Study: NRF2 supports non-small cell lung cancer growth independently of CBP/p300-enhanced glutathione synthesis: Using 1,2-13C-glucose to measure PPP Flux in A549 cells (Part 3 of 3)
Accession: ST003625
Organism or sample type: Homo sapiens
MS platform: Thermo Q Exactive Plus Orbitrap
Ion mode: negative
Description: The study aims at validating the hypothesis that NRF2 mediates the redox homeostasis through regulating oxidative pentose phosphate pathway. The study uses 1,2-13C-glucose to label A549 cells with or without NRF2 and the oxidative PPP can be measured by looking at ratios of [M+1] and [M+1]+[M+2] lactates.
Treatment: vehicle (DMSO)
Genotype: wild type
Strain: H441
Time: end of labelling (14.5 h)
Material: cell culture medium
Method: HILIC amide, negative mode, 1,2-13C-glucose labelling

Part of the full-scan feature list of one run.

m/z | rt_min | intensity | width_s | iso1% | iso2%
161.046 | 1.31 | 8.1e4 | 2 | - | -
232.979 | 1.31 | 8.0e4 | 21 | - | -
92.024 | 1.32 | 4.8e5 | 2 | - | -
97.039 | 1.32 | 3.6e5 | 2 | - | -
136.051 | 1.32 | 3.3e5 | 2 | - | -
116.024 | 1.32 | 3.1e5 | 2 | - | -
68.013 | 1.32 | 3.1e5 | 2 | - | -
82.029 | 1.32 | 2.8e5 | 6 | - | -
104.024 | 1.32 | 2.1e5 | 2 | - | -
65.997 | 1.32 | 9.8e4 | 2 | - | -
81.045 | 1.32 | 9.7e4 | 3 | - | -
169.051 | 1.32 | 7.4e4 | 4 | - | -
198.078 | 1.32 | 1.7e5 | 3 | - | -
200.094 | 1.32 | 1.0e5 | 6 | - | -
210.078 | 1.32 | 9.3e4 | 5 | - | -
121.028 | 1.33 | 8.1e5 | 10 | - | -
80.915 | 1.33 | 4.3e5 | 1 | - | -
248.848 | 1.33 | 2.8e5 | 3 | - | -
119.034 | 1.33 | 1.1e6 | 2 | - | -
248.994 | 1.33 | 8.1e4 | 11 | - | -
179.037 | 1.33 | 4.4e5 | 45 | - | -
80.916 | 1.34 | 7.2e5 | 1 | - | -
225.089 | 1.34 | 1.0e5 | 3 | - | -
91.029 | 1.34 | 1.2e6 | 3 | 5 | -
109.039 | 1.34 | 1.0e6 | 1 | - | -
107.035 | 1.34 | 8.1e5 | 1 | - | -
132.056 | 1.34 | 6.5e5 | 1 | - | -
145.051 | 1.34 | 6.4e5 | 1 | - | -
107.043 | 1.34 | 5.8e5 | 1 | 4 | -
130.040 | 1.34 | 5.3e5 | 1 | - | -
120.056 | 1.34 | 4.5e5 | 1 | - | -
157.051 | 1.34 | 3.6e5 | 1 | - | -
131.035 | 1.34 | 3.6e5 | 1 | - | -
105.045 | 1.34 | 3.4e5 | 1 | - | -
133.051 | 1.34 | 3.0e5 | 1 | - | -
186.078 | 1.34 | 2.9e5 | 1 | - | -
159.067 | 1.34 | 2.6e5 | 1 | - | -
148.051 | 1.34 | 2.4e5 | 1 | - | -
147.067 | 1.34 | 2.2e5 | 1 | - | -
122.035 | 1.34 | 2.1e5 | 1 | - | -
